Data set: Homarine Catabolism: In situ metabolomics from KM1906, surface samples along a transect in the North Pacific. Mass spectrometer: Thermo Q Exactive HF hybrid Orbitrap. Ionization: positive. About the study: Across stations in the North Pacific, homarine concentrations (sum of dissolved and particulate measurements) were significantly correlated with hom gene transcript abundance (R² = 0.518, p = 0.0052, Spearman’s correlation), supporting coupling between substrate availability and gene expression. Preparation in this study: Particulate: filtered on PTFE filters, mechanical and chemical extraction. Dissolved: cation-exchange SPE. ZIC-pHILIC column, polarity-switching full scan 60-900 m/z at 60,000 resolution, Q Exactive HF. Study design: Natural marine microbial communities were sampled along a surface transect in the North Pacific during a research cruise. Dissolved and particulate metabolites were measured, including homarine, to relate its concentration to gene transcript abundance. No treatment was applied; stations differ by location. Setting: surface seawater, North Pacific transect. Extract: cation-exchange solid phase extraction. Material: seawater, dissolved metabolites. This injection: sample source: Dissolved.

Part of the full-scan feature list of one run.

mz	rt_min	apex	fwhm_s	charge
158.986	10.52	1.5e4	7	-
322.867	10.54	2.0e4	66	-
106.972	10.54	1.8e4	34	-
304.900	10.54	1.7e4	63	-
97.065	10.54	1.7e4	70	-
360.852	10.57	1.7e4	95	-
174.113	10.57	1.6e4	21	-
218.045	10.58	2.5e4	17	-
299.943	10.58	2.0e4	26	-
360.150	10.58	1.8e4	16	-
342.107	10.58	1.5e4	16	-
168.946	10.60	7.1e4	69	-
101.108	10.60	4.2e4	94	-
92.071	10.60	2.0e4	190	-
107.061	10.60	1.7e4	34	-
246.099	10.60	1.6e4	24	-
366.109	10.60	1.5e4	15	-
416.374	10.61	1.8e4	28	-
318.896	10.61	1.7e4	55	-
155.118	10.61	1.6e4	8	-
182.048	10.61	1.6e4	30	-
102.055	10.63	1.7e4	36	-
181.122	10.63	1.7e4	28	-
107.967	10.65	4.4e4	71	-
203.956	10.65	4.3e4	37	-
124.041	10.65	1.7e4	22	-
239.128	10.65	1.7e4	13	-
212.165	10.65	1.4e4	17	-
162.929	10.66	6.3e4	51	-
200.968	10.66	2.5e4	87	-
358.201	10.66	2.2e4	16	-
274.894	10.66	2.2e4	32	-
274.910	10.66	1.7e4	37	-
253.946	10.66	1.6e4	9	-
232.912	10.66	1.6e4	7	-
334.090	10.66	1.5e4	40	-
175.054	10.66	1.5e4	24	-
340.349	10.66	1.5e4	9	-
202.922	10.68	5.3e4	68	-
250.128	10.68	3.0e4	20	-
321.914	10.68	1.5e4	11	-
156.991	10.69	8.2e4	4	-
131.163	10.69	1.5e4	11	-
77.039	10.71	2.9e4	25	-
170.154	10.71	1.4e4	9	-
181.011	10.72	4.4e4	20	-
198.149	10.72	1.5e4	15	-
252.144	10.75	4.3e4	22	-
141.051	10.77	4.0e4	41	-
159.065	10.77	1.5e4	7	-
529.928	10.79	1.5e4	10	-
134.081	10.79	1.5e4	8	-
385.099	10.82	1.8e4	13	-
284.295	10.82	1.5e4	43	-
214.004	10.83	5.2e4	12	-
129.041	10.83	2.6e4	16	-
249.013	10.83	1.6e4	19	-
316.188	10.85	3.5e4	165	-
176.139	10.85	2.2e4	17	-
176.007	10.85	2.1e4	14	-
147.074	10.85	2.0e4	17	-
325.033	10.85	2.0e4	10	-
279.975	10.85	1.9e4	18	-
193.053	10.87	7.0e4	15	-
132.043	10.87	3.5e4	15	-
250.047	10.87	2.6e4	9	-
227.279	10.87	1.9e4	46	-
189.985	10.87	1.8e4	13	-
140.143	10.87	1.5e4	6	-
343.154	10.88	1.6e4	20	-
171.074	10.90	3.1e4	15	-
215.038	10.90	2.6e4	19	-
369.958	10.90	1.6e4	14	-
179.074	10.91	7.9e4	14	-
156.077	10.91	7.1e4	25	-
245.113	10.91	4.9e4	18	-
196.976	10.91	1.6e4	29	-
177.030	10.93	2.5e4	19	-
224.113	10.93	2.0e4	21	-
131.051	10.93	1.9e4	14	-
181.122	10.93	1.8e4	84	-
155.107	10.94	1.8e4	62	-
73.040	10.94	1.7e4	64	-
122.072	10.94	1.5e4	22	-
343.055	10.96	3.2e4	17	-
213.074	10.96	2.5e4	15	-
384.359	10.96	1.8e4	19	-
169.122	10.96	1.7e4	44	-
197.096	10.97	2.1e4	14	-
241.004	10.97	1.6e4	34	-
139.112	10.97	1.6e4	13	-
222.113	10.97	1.5e4	16	-
171.051	10.99	4.2e4	16	-
134.100	10.99	2.6e4	13	-
115.050	10.99	1.5e4	15	-
216.097	11.01	3.6e4	9	-
212.040	11.01	2.0e4	19	-
174.994	11.01	2.0e4	26	-
105.043	11.02	7.4e4	108	-
332.985	11.02	2.0e4	18	-
151.097	11.02	1.9e4	14	-
311.124	11.02	1.8e4	7	-
254.101	11.02	1.6e4	9	-
141.091	11.02	1.5e4	8	-
478.866	11.04	7.1e4	63	1
352.909	11.04	4.5e4	24	-
475.894	11.04	3.2e4	28	-
77.039	11.04	2.6e4	17	-
140.037	11.04	2.0e4	19	-
630.849	11.04	1.9e4	25	-
477.869	11.04	1.8e4	44	-
420.332	11.04	1.7e4	10	-
360.324	11.04	1.6e4	28	-
123.117	11.04	1.6e4	15	-
259.951	11.04	1.5e4	26	-
340.348	11.04	1.5e4	9	-
225.087	11.04	1.5e4	10	-
218.045	11.05	3.6e4	17	-
274.932	11.05	3.2e4	13	-
179.056	11.05	2.6e4	26	-
476.891	11.05	2.2e4	27	-
162.076	11.05	2.0e4	17	-
553.871	11.05	1.9e4	20	-
65.020	11.05	1.6e4	20	-
226.107	11.05	1.5e4	9	-
353.906	11.07	4.3e4	26	-
398.913	11.07	2.2e4	37	-
253.946	11.07	2.0e4	30	-
148.035	11.07	1.7e4	36	-
536.781	11.07	1.6e4	12	-
256.165	11.09	1.6e4	25	-
313.984	11.10	1.6e4	11	-
547.916	11.10	1.5e4	19	-
392.961	11.12	1.9e4	44	-
188.128	11.12	1.5e4	17	-
158.081	11.12	1.5e4	77	-
313.913	11.12	1.5e4	20	-
294.972	11.13	6.5e4	38	-
552.872	11.13	4.4e4	19	-
399.891	11.13	4.1e4	29	-
318.939	11.13	2.6e4	25	-
294.877	11.13	1.9e4	123	-
210.930	11.13	1.8e4	21	-
480.862	11.13	1.7e4	13	-
151.062	11.15	6.3e4	15	-
416.848	11.15	5.8e4	34	1
338.870	11.15	5.1e4	44	-
261.121	11.15	4.7e4	146	-
206.102	11.15	3.7e4	31	-
473.897	11.15	2.5e4	22	-
574.853	11.15	2.2e4	19	-
288.290	11.15	1.7e4	70	-
170.154	11.15	1.6e4	42	-
460.855	11.15	1.6e4	9	-
416.374	11.15	1.5e4	29	-
395.920	11.17	3.6e4	26	-
295.972	11.17	1.8e4	9	-
139.112	11.17	1.5e4	7	-
219.936	11.18	1.5e4	20	-
209.048	11.20	4.5e4	15	-
129.066	11.20	2.8e4	21	-
240.087	11.20	1.8e4	15	-
418.845	11.20	1.8e4	15	-
457.880	11.20	1.6e4	19	-
438.830	11.21	3.4e4	27	-
354.939	11.21	2.6e4	42	-
413.872	11.21	1.6e4	19	-
106.066	11.21	1.5e4	12	-
106.051	11.21	1.4e4	31	-
112.062	11.23	7.8e4	18	-
107.061	11.23	1.8e4	14	-
322.867	11.23	1.6e4	26	-
70.041	11.24	1.5e4	9	-
102.034	11.24	1.4e4	12	-
210.998	11.28	4.5e4	16	-
96.056	11.28	3.4e4	13	-
278.995	11.28	3.1e4	26	-
238.986	11.28	3.0e4	22	-
420.332	11.28	2.3e4	26	-
122.072	11.28	2.2e4	22	-
334.090	11.28	1.8e4	27	-
246.099	11.28	1.6e4	31	-
556.843	11.29	2.5e4	32	-
374.853	11.29	1.7e4	22	-
130.050	11.31	2.4e4	23	-
396.395	11.32	1.7e4	22	-
316.955	11.34	2.6e4	74	-
60.058	11.35	4.4e4	91	-
147.076	11.35	3.4e4	25	-
300.977	11.35	2.8e4	80	-
161.009	11.35	2.8e4	56	-
422.870	11.35	2.5e4	11	-
120.066	11.35	2.0e4	29	-
102.067	11.35	1.6e4	22	-
133.061	11.37	2.8e4	38	-
167.107	11.37	2.0e4	43	-
204.087	11.37	1.9e4	15	-
217.004	11.37	1.7e4	59	-
84.045	11.37	1.7e4	23	-
246.109	11.39	1.9e4	22	-
356.280	11.39	1.6e4	19	-
153.077	11.39	1.5e4	42	-
313.984	11.39	1.5e4	6	-
261.144	11.40	1.5e4	24	-
146.093	11.42	6.7e4	18	-
189.087	11.42	1.8e4	23	-
298.909	11.42	1.8e4	17	-
73.040	11.42	1.6e4	29	-
73.085	11.42	1.5e4	12	-
252.046	11.43	1.5e4	17	-
84.081	11.43	1.4e4	28	-
156.040	11.45	3.7e4	18	-
227.275	11.45	1.9e4	18	-
125.082	11.46	1.6e4	21	-
430.037	11.46	1.5e4	4	-
108.081	11.48	1.8e4	27	-
145.097	11.48	1.6e4	12	-
496.979	11.49	2.3e4	16	-
656.949	11.49	2.1e4	13	-
415.017	11.49	2.0e4	10	-
142.996	11.49	1.6e4	47	-
166.050	11.49	1.6e4	23	-
158.986	11.49	1.5e4	14	-
705.105	11.51	4.5e4	10	-
134.058	11.51	3.7e4	16	-
155.043	11.51	2.1e4	37	-
179.064	11.51	1.8e4	93	-
100.040	11.51	1.5e4	18	-
147.080	11.51	1.5e4	30	-
634.966	11.52	3.0e4	17	-
556.989	11.52	3.0e4	14	-
570.985	11.52	2.6e4	9	-
652.934	11.52	1.8e4	14	-
230.175	11.52	1.7e4	39	-
227.273	11.52	1.7e4	9	-
381.298	11.52	1.6e4	26	-
123.117	11.52	1.6e4	33	-
432.031	11.54	7.7e4	15	1
509.011	11.54	6.2e4	15	-
530.993	11.54	5.6e4	10	-
727.086	11.54	3.8e4	10	-
416.051	11.54	3.1e4	13	-
765.071	11.54	2.1e4	10	-
366.109	11.54	2.0e4	81	-
412.994	11.54	1.9e4	11	-
391.012	11.54	1.8e4	17	-
198.149	11.54	1.6e4	10	-
288.290	11.54	1.6e4	17	-
564.143	11.54	1.4e4	7	-
139.027	11.56	5.5e4	68	-
168.029	11.56	2.4e4	20	-
648.962	11.56	2.2e4	18	-
712.944	11.56	1.9e4	8	-
94.046	11.56	1.8e4	9	-
314.147	11.56	1.6e4	21	-
771.049	11.56	1.5e4	6	-
117.066	11.57	4.0e4	22	-
103.051	11.57	3.7e4	14	-
374.041	11.57	2.9e4	15	-
749.068	11.57	1.9e4	11	-
105.034	11.57	1.6e4	64	-
169.122	11.57	1.6e4	12	-
107.061	11.57	1.5e4	12	-
60.058	11.60	5.2e4	32	-
268.250	11.60	3.2e4	134	-
309.108	11.60	1.6e4	9	-
128.107	11.62	1.5e4	26	-
90.055	11.63	7.8e4	19	-
193.095	11.63	2.2e4	170	-
129.066	11.63	1.6e4	22	-
202.180	11.63	1.6e4	30	-
172.097	11.63	1.5e4	6	-
124.041	11.65	2.8e4	35	-
130.134	11.65	1.5e4	25	-
176.103	11.66	1.5e4	7	-
302.882	11.68	1.4e4	7	-
246.099	11.70	1.7e4	20	-
176.139	11.70	1.6e4	8	-
279.903	11.71	3.4e4	50	-
140.037	11.71	1.9e4	21	-
321.914	11.71	1.7e4	20	-
396.395	11.71	1.5e4	37	-
416.373	11.71	1.4e4	19	-
420.332	11.73	1.7e4	22	-
227.271	11.73	1.6e4	16	-
129.957	11.73	1.5e4	9	-
98.061	11.73	1.5e4	38	-
360.150	11.74	2.6e4	83	-
319.930	11.74	1.5e4	17	-
378.863	11.76	5.8e4	156	1
150.014	11.76	5.5e4	20	-
253.946	11.76	1.7e4	36	-
172.097	11.77	1.7e4	36	-
360.852	11.79	2.1e4	54	-
574.853	11.79	1.9e4	27	-
354.939	11.79	1.7e4	36	-
120.003	11.81	2.1e4	15	-
358.877	11.82	2.9e4	52	-
476.891	11.82	1.6e4	9	-
161.129	11.84	2.1e4	84	-
457.880	11.85	1.7e4	20	-
477.869	11.85	1.7e4	52	-
274.932	11.85	1.6e4	13	-
159.996	11.85	1.5e4	11	-
121.076	11.85	1.5e4	28	-
141.074	11.87	2.6e4	47	-
230.916	11.87	1.6e4	19	-
174.113	11.87	1.5e4	16	-
398.913	11.88	2.0e4	49	-
157.029	11.90	3.2e4	53	-
380.859	11.90	2.5e4	37	-
201.033	11.91	1.7e4	18	-
159.065	11.93	1.5e4	5	-
111.039	11.95	1.7e4	18	-
256.165	11.95	1.6e4	28	-
148.060	11.98	7.3e4	14	-
80.948	11.99	1.7e4	46	-
73.040	12.01	2.9e4	18	-
84.045	12.01	2.5e4	14	-
84.081	12.01	2.4e4	10	-
136.076	12.01	2.3e4	6	-
285.119	12.01	2.3e4	16	-
252.046	12.01	2.2e4	45	-
97.040	12.02	7.4e4	21	-
96.045	12.02	7.0e4	23	-
85.051	12.02	7.0e4	8	-
120.056	12.02	5.8e4	12	-
123.056	12.02	5.1e4	12	-
69.045	12.02	4.7e4	12	-
84.056	12.02	4.2e4	15	-
77.039	12.02	4.2e4	63	-
107.061	12.02	3.3e4	11	-
186.185	12.02	2.7e4	35	-
97.051	12.02	2.6e4	18	-
106.066	12.02	2.3e4	8	-
70.041	12.02	2.3e4	14	-
144.081	12.02	2.3e4	11	-
130.050	12.02	2.2e4	13	-
369.135	12.02	2.1e4	54	-
261.143	12.02	2.1e4	56	-
108.045	12.02	1.8e4	21	-
135.067	12.02	1.7e4	13	-
175.054	12.02	1.5e4	49	-
122.060	12.02	1.5e4	32	-
136.062	12.04	2.4e4	36	-
124.051	12.04	2.4e4	92	-
166.050	12.04	2.3e4	44	-
375.116	12.04	1.7e4	22	-
153.077	12.04	1.6e4	47	-
272.143	12.04	1.6e4	43	-
121.040	12.04	1.5e4	6	-
86.097	12.05	2.4e4	37	-
456.883	12.05	2.1e4	65	-
289.139	12.05	1.9e4	17	-
298.909	12.05	1.9e4	28	-
314.147	12.05	1.8e4	74	-
227.268	12.05	1.8e4	23	-
143.011	12.05	1.6e4	56	-
171.960	12.05	1.6e4	30	-
176.103	12.07	4.1e4	17	-
375.887	12.07	2.4e4	89	-
164.136	12.07	2.4e4	29	-
322.867	12.07	2.0e4	47	-
333.056	12.07	2.0e4	32	-
392.960	12.07	1.9e4	46	-
110.060	12.07	1.9e4	24	-
202.933	12.07	1.8e4	34	-
399.347	12.07	1.7e4	12	-
274.996	12.07	1.6e4	6	-
304.248	12.07	1.5e4	7	-
96.958	12.09	7.1e4	77	-
140.082	12.09	2.1e4	49	-
73.085	12.09	1.9e4	16	-
101.060	12.09	1.8e4	35	-
180.045	12.12	8.2e4	275	-
108.081	12.12	1.7e4	112	-
234.918	12.13	8.1e4	50	-
315.921	12.13	4.0e4	54	-
162.053	12.13	3.6e4	14	-
159.076	12.13	3.4e4	10	-
198.085	12.13	2.8e4	15	-
334.090	12.13	2.7e4	28	-
301.884	12.13	2.1e4	42	-
128.082	12.13	2.1e4	62	-
360.324	12.13	1.6e4	37	-
198.950	12.13	1.5e4	74	-
280.900	12.15	4.1e4	83	-
378.905	12.15	1.8e4	8	-
71.050	12.15	1.7e4	11	-
294.877	12.15	1.7e4	22	-
213.077	12.15	1.7e4	13	-
302.882	12.15	1.5e4	28	-
140.107	12.16	1.8e4	80	-
476.891	12.16	1.7e4	19	-
195.088	12.16	1.7e4	112	-
219.098	12.18	2.0e4	20	-
183.975	12.18	1.9e4	29	-
356.279	12.18	1.5e4	29	-
275.928	12.19	5.2e4	84	-
60.058	12.19	4.7e4	18	-
